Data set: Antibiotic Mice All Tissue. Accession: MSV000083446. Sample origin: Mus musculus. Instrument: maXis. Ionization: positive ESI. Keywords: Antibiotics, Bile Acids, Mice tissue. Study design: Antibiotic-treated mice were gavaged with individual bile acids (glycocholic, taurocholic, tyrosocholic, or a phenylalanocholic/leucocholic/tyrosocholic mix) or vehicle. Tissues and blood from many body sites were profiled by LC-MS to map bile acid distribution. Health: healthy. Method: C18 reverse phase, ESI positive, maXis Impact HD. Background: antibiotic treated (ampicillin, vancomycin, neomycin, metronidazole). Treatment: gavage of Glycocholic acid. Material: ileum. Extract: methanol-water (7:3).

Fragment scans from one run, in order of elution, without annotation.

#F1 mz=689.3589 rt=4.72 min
mz,intensity
86.0997,84
116.0690,72
120.0816,124
159.1099,535
160.1109,84
167.1111,68
187.1032,999
188.1079,172
214.1225,67
215.1317,123
217.1317,164
218.1447,191
229.1499,85
245.1274,150
288.1512,120
316.1447,739
317.1499,119
334.1543,82
365.2094,105
413.1984,72
431.2043,84
531.7845,151
532.2563,72
542.2322,102
596.2902,103
632.3665,499
633.3744,127
686.3755,67

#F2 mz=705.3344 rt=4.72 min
mz,intensity
86.0972,58
120.0826,37
126.0207,163
129.1102,42
135.1238,30
136.0744,33
162.0535,282
173.1416,28
175.1182,39
187.0958,34
190.0461,382
199.1824,31
208.0582,999
209.0583,78
211.1271,35
213.1264,32
215.1337,57
219.0706,37
227.1032,30
227.1702,45
235.1063,44
244.1722,51
337.2473,52
355.2541,64
462.2579,110
480.2694,109
481.2928,29
498.2759,29

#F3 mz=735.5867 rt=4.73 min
mz,intensity
86.0953,79
120.0771,95
130.0626,145
159.0880,111
160.0899,71
171.1517,126
173.1264,999
177.0673,85
183.1496,90
187.1047,93
201.1162,167
202.1259,156
207.0634,187
213.1620,80
215.1391,98
228.1696,76
230.1553,85
243.1273,75
244.1499,70
261.1259,81
283.1357,89
284.1474,119
315.1408,100
328.1112,70
361.1826,71
505.2967,98
602.3405,75
732.3104,93

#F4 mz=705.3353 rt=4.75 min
mz,intensity
120.0813,153
126.0206,290
129.0990,68
136.0727,123
147.1141,65
159.0861,117
160.0911,70
162.0526,484
169.0981,73
173.1260,88
190.0473,491
197.1237,85
199.0905,77
201.1277,68
208.0569,999
209.0584,201
227.1747,71
229.1138,62
245.1275,78
259.1647,72
314.1437,62
319.2344,83
337.2558,92
355.2538,100
462.2594,67
463.2594,75
480.2810,73
541.3338,69

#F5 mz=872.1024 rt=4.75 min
mz,intensity
136.0741,122
137.0773,41
162.0542,64
165.1190,43
173.1164,43
177.0508,49
186.0778,50
203.0729,98
203.0995,999
207.0674,119
302.1671,77
303.1675,48
306.1292,47
316.1734,60
355.1107,42
375.1039,44
399.1413,54
457.2872,43
462.2610,49
463.2697,53
480.2709,59
497.3040,63
529.2623,46
538.2771,43
561.2316,59
579.2961,53
615.2273,47
626.8381,46

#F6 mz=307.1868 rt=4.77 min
mz,intensity
84.0467,33
93.0700,31
95.0833,103
107.0467,28
111.0821,28
120.0828,33
121.0626,40
122.0684,32
122.1006,31
123.0776,150
131.0845,32
135.0783,49
145.0226,35
146.0338,33
147.1126,38
149.0954,31
149.1300,28
151.0740,999
152.0813,74
152.1358,32
176.0803,34
177.0860,59
179.0826,28
189.0536,36
191.1035,46
215.1348,40
262.0335,36
268.0977,30

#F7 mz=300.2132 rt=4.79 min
mz,intensity
100.0749,626
102.0796,28
110.0662,48
117.0672,22
128.0308,22
128.0703,999
129.0553,52
129.0797,59
130.0613,23
142.0583,27
142.0865,708
143.0534,54
143.0907,111
144.0900,31
160.0537,27
181.0970,26
188.0900,113
189.1006,24
200.0300,23
210.0815,39
224.0656,29
254.2139,36

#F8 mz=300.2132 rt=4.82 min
mz,intensity
100.0753,999
102.0846,51
128.0718,946
129.0705,49
130.0741,75
133.0718,50
142.0851,941
143.0885,82
144.0628,59
180.0714,54
186.0904,65
188.0904,155
191.1748,51
197.1042,77
197.1672,58
223.0750,60

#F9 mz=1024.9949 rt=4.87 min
mz,intensity
215.1341,104
229.1526,93
232.1423,149
233.1270,98
256.1243,168
411.1850,80
436.2233,134
442.2693,999
443.2787,143
454.2263,203
518.3246,206
535.2783,667
536.2834,211
553.2905,472
554.2999,219
555.2985,119
571.3242,95
686.3537,132
689.3496,138
700.3754,190
801.3694,136
802.3646,85
825.3036,105
848.4323,82
872.4061,104
962.4464,120
973.4751,123
974.4754,89

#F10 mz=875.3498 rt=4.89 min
mz,intensity
102.0601,54
104.0542,49
129.0977,63
136.0740,77
167.0710,70
173.1287,119
177.0523,999
178.0581,148
187.1442,57
192.0582,45
201.1239,42
264.1524,47
291.1312,535
292.1285,103
325.1077,79
341.0912,62
347.1745,51
351.0853,57
387.1482,43
417.1490,92
429.1526,57
439.1685,122
565.1979,121
593.1953,94
594.2003,53
615.2230,48
681.2823,45
857.3450,47

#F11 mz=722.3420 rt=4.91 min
mz,intensity
129.0666,108
136.0740,999
137.0788,109
158.0627,110
175.0710,273
177.0530,172
187.1447,107
190.0503,120
201.1174,108
203.0605,599
215.1302,110
217.1144,104
229.1147,135
235.1100,103
245.1244,95
249.1541,168
251.0984,126
277.1524,115
366.1250,784
367.1335,247
369.2415,108
433.2086,161
461.1963,98
462.2597,112
463.2622,103
479.2308,207
480.2748,152
536.2396,103

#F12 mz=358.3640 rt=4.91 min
mz,intensity
91.0559,47
102.1102,54
116.0704,87
123.1143,40
133.0294,48
155.0476,50
161.0536,44
172.0631,37
172.1013,41
181.0663,41
184.2084,129
192.1149,37
200.1929,65
201.0879,54
201.1997,46
202.1308,46
202.2132,352
263.9935,37
271.1603,37
279.1122,39
358.3654,999

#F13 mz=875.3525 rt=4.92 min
mz,intensity
86.0933,71
120.0794,82
145.0247,83
159.0919,116
167.0680,58
173.1250,260
174.1357,55
177.0530,939
178.0597,160
187.1068,91
197.1217,59
201.1195,157
227.1613,64
229.1510,86
291.1301,999
292.1320,118
336.1256,67
351.0788,81
417.1511,93
429.1427,82
499.2801,76
563.2696,57
565.2042,137
593.1942,299
594.1921,62
681.2935,125
704.3211,58
857.3367,116

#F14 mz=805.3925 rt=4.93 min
mz,intensity
120.0798,152
175.1133,196
187.1040,228
207.0599,136
215.0960,541
216.0952,129
219.1390,92
233.1590,191
261.1465,111
262.1521,114
317.1436,126
362.1187,130
362.1682,999
363.1664,213
376.1810,129
425.2077,169
430.2992,146
445.2138,106
464.2844,87
475.2507,310
476.2467,336
532.2717,305
554.2563,176
633.3030,151
634.3275,145
717.3155,225
780.3800,191
805.3900,115

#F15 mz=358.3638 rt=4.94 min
mz,intensity
97.0704,50
105.0710,62
107.0882,104
110.0755,88
120.0572,53
120.0736,108
121.0981,66
142.0851,96
162.0303,52
171.0937,71
178.0607,51
178.1354,55
182.0554,85
184.2038,186
185.2116,59
190.0956,55
194.0576,59
200.1063,63
200.2001,90
202.2137,444
207.0922,66
211.2066,55
223.0830,53
239.1235,69
245.0753,53
306.1051,58
344.1999,53
358.3645,999

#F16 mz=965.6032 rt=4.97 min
mz,intensity
147.1140,35
177.0522,31
207.0617,72
229.1538,40
243.1370,33
263.1271,39
288.1262,33
337.2484,143
355.2575,30
412.2820,704
413.2350,37
413.2847,321
430.2907,999
430.3941,32
431.2933,272
432.2981,46
448.3018,531
449.3072,141
464.2781,234
465.2863,39
466.3139,592
467.3127,196
468.3241,33
475.1633,40
482.2921,59
483.2880,60
488.2885,44
561.3188,32

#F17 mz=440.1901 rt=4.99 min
mz,intensity
117.0320,65
118.0365,28
120.0803,32
126.0571,20
145.0268,243
147.1142,25
149.0617,54
177.0534,999
178.0582,127
308.0652,62
325.1108,69
326.1026,24
337.2251,25
351.0856,45
422.1490,50
440.1890,35

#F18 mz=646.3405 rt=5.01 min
mz,intensity
86.0982,91
130.0645,61
136.0734,84
143.1159,54
159.0893,110
185.1290,113
186.1142,62
189.1181,57
195.0816,53
199.1817,59
211.1371,53
215.1091,142
215.1375,999
216.1372,100
227.1309,65
231.0935,58
243.1248,60
246.1225,54
261.1584,63
263.1308,68
328.2235,58
365.0962,55
375.1950,62
461.2001,59
464.2304,78
464.2709,71
554.2378,61
643.9954,106

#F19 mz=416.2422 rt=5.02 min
mz,intensity
84.0793,92
86.0971,112
110.0702,999
122.0687,165
130.0911,65
131.0809,105
136.0857,81
150.0624,249
151.1135,69
154.0696,62
155.0788,286
164.0793,59
166.0582,114
167.0736,80
167.0914,120
177.0550,139
178.0583,151
181.1073,176
185.0542,65
195.0844,359
198.1252,63
201.1228,56
209.0983,93
226.1185,95
235.1452,67
251.1454,76
259.0931,66
328.1472,59

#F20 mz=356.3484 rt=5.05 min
mz,intensity
83.0835,33
86.0972,32
95.0840,90
105.0655,32
107.0916,30
110.0678,44
113.0670,56
121.0562,28
139.0698,28
144.0594,29
149.1033,30
169.0960,31
183.0799,29
184.2037,170
185.2110,35
197.1286,28
199.1542,51
200.1977,411
202.2158,229
203.2157,78
210.1082,27
215.0732,29
235.1396,31
269.9900,31
297.1738,28
356.3465,999

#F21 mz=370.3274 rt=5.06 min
mz,intensity
106.0385,46
110.0726,46
112.0847,49
117.0670,44
120.0774,88
125.0890,50
135.1181,54
136.0768,44
137.1302,46
159.0882,44
164.0439,52
182.0552,118
183.0766,60
184.0324,60
184.0686,66
198.1836,178
200.1939,228
216.0323,53
216.1972,129
217.1284,64
226.1874,64
228.0466,335
229.0455,51
251.0783,44
255.9007,46
260.1396,44
265.9402,45
370.3242,999

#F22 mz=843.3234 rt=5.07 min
mz,intensity
120.0785,168
173.1216,61
177.0133,72
177.0512,999
178.0558,143
190.0540,62
191.0692,60
201.1233,65
203.1399,60
209.0778,109
213.0470,73
213.0858,76
215.1321,65
227.0958,64
246.1155,60
247.1244,58
261.1621,68
263.1267,134
265.1523,189
291.1295,66
335.0821,178
353.0916,147
354.0985,59
367.1085,368
368.1167,162
389.1488,93
407.1537,76
439.1770,83

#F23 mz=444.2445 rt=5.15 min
mz,intensity
84.0809,38
95.0770,35
96.0810,59
110.0729,55
120.0808,44
122.0578,138
122.0950,54
135.1196,39
138.0895,999
139.0925,92
139.1312,31
140.1047,75
151.0768,36
153.0903,35
156.0828,31
166.0829,41
173.1304,45
177.0451,32
207.1110,61
207.1448,180
208.1491,42
227.1413,35
234.1689,39
251.1705,424
279.1640,86
328.2343,43
433.2086,35
444.2494,53

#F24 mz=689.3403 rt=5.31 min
mz,intensity
107.0881,47
110.0687,43
126.0205,126
136.0708,32
146.0587,164
159.1144,69
174.0543,103
192.0629,230
201.1237,45
208.0622,129
209.1294,83
213.1609,36
225.1622,36
227.1370,99
227.1776,34
243.1702,39
319.2375,145
320.2338,48
337.2496,480
338.2507,117
352.1604,47
361.2828,41
379.2862,46
462.2623,999
463.2652,243
464.2662,89
480.2691,39
653.3260,38

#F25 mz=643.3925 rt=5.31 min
mz,intensity
130.0670,138
169.1357,83
177.0510,199
186.1637,111
187.1380,128
199.1769,376
201.1187,141
215.1004,120
227.1733,999
228.1778,261
233.1577,69
235.1088,113
243.1339,98
261.1252,197
281.2170,117
291.1235,93
299.1005,78
305.2106,97
325.0937,110
326.2499,277
327.2367,70
374.1310,77
375.2093,92
380.3107,97
504.2954,69
555.2460,69
641.2673,71
643.3934,79

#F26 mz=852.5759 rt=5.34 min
mz,intensity
120.0780,110
147.1152,54
173.0926,45
177.0520,79
187.1025,48
201.0870,50
203.0967,44
215.0896,70
215.1402,582
229.1433,50
261.1200,64
291.1295,66
299.2000,53
326.1394,45
343.2190,48
351.0894,50
362.2820,53
365.2078,56
379.2915,999
380.2944,347
381.2946,54
399.2228,60
429.2958,44
474.2934,45
501.1176,52
576.2657,52
762.3314,53
765.1726,56

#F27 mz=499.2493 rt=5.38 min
mz,intensity
95.0830,44
110.0717,79
123.0176,35
123.0429,999
124.0507,43
137.0559,100
147.0423,376
149.0589,63
151.0724,49
161.0575,61
163.0721,126
177.0916,65
189.0506,77
201.0552,48
201.0893,37
217.0473,66
277.2136,154
305.2075,791
306.2091,196
313.2099,58
323.2112,104
329.2093,66
353.2122,39
363.2067,35
370.2086,75
371.2120,45
381.1939,46
388.2143,47

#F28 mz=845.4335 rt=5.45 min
mz,intensity
101.0726,110
118.0840,77
173.1246,80
185.1637,64
213.1572,129
219.1299,999
220.1339,90
230.1088,109
242.1498,153
329.1780,191
330.1734,69
343.1980,90
344.1840,58
347.1879,582
348.1910,144
349.1946,67
443.2650,59
460.2737,148
461.2733,58
470.2456,155
471.2370,102
571.3101,60
688.3568,393
689.3667,205
690.3749,83
736.3846,62
786.3856,84
845.4387,142

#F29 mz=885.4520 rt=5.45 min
mz,intensity
101.0731,77
132.1003,78
147.1182,63
173.0817,63
173.1313,68
183.1475,70
184.0842,82
192.0619,65
195.1217,65
209.1520,67
214.1110,65
215.1420,92
226.1232,63
229.1502,999
230.1494,153
310.1987,90
339.1805,65
360.1943,71
403.2029,71
436.1569,69
456.2062,67
486.2838,66
495.1825,87
525.2481,65
585.7833,67
664.2164,71
725.8508,92
876.0006,80

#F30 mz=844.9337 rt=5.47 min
mz,intensity
118.0845,60
173.1232,83
201.1183,122
212.1006,57
213.1576,145
219.1307,999
220.1378,99
230.1091,89
242.1472,188
312.1552,62
328.1789,58
329.1784,205
330.1638,184
343.1894,58
347.1892,556
348.1939,144
442.2505,66
443.2520,98
460.2700,163
470.2374,263
571.2890,104
672.3566,84
688.3654,713
689.3734,220
690.3603,71
786.3890,69
835.9346,54
836.4384,67
